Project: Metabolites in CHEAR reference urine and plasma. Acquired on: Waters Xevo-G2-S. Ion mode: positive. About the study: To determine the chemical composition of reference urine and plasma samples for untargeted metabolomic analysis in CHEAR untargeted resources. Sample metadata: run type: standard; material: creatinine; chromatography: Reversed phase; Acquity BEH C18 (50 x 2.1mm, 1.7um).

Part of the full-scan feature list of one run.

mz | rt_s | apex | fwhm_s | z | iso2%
194.126 | 233 | 1.2e2 | 7 | - | -
78.325 | 234 | 7.3e1 | 7 | - | -
221.015 | 236 | 1.3e2 | 11 | - | -
337.095 | 236 | 1.2e2 | 11 | - | -
243.292 | 237 | 1.2e2 | 8 | - | -
157.080 | 237 | 8.4e1 | 12 | - | -
105.957 | 238 | 1.1e2 | 6 | - | -
194.107 | 238 | 9.4e1 | 7 | - | -
183.156 | 241 | 8.9e1 | 8 | - | -
126.970 | 241 | 8.3e1 | 6 | - | -
102.041 | 243 | 1.4e2 | 8 | - | -
335.126 | 243 | 9.0e1 | 8 | - | -
230.142 | 245 | 1.6e2 | 8 | - | -
154.993 | 247 | 1.4e2 | 10 | - | -
243.295 | 248 | 1.6e2 | 4 | - | -
138.998 | 248 | 1.3e2 | 7 | - | -
559.503 | 248 | 1.3e2 | 20 | - | -
560.515 | 248 | 1.2e2 | 6 | - | -
304.886 | 248 | 8.8e1 | 6 | - | -
99.510 | 248 | 8.7e1 | 5 | - | -
221.020 | 249 | 9.9e1 | 6 | - | -
587.544 | 249 | 9.8e1 | 10 | - | -
110.146 | 249 | 9.6e1 | 7 | - | -
81.520 | 249 | 9.2e1 | 7 | - | -
234.959 | 250 | 1.2e2 | 8 | - | -
88.508 | 250 | 1.1e2 | 6 | - | -
142.964 | 250 | 1.1e2 | 8 | - | -
122.547 | 250 | 8.1e1 | 9 | - | -
96.961 | 251 | 1.4e2 | 5 | - | -
184.993 | 251 | 1.0e2 | 17 | - | -
559.535 | 251 | 9.6e1 | 6 | - | -
139.959 | 251 | 9.2e1 | 10 | - | -
154.970 | 251 | 7.6e1 | 9 | - | -
111.519 | 251 | 6.5e1 | 11 | - | -
136.059 | 252 | 5.8e1 | 6 | - | -
105.962 | 252 | 5.5e1 | 16 | - | -
171.151 | 253 | 1.4e2 | 11 | - | -
180.991 | 253 | 1.0e2 | 7 | - | -
99.510 | 254 | 1.2e2 | 11 | - | -
119.017 | 254 | 8.8e1 | 13 | - | -
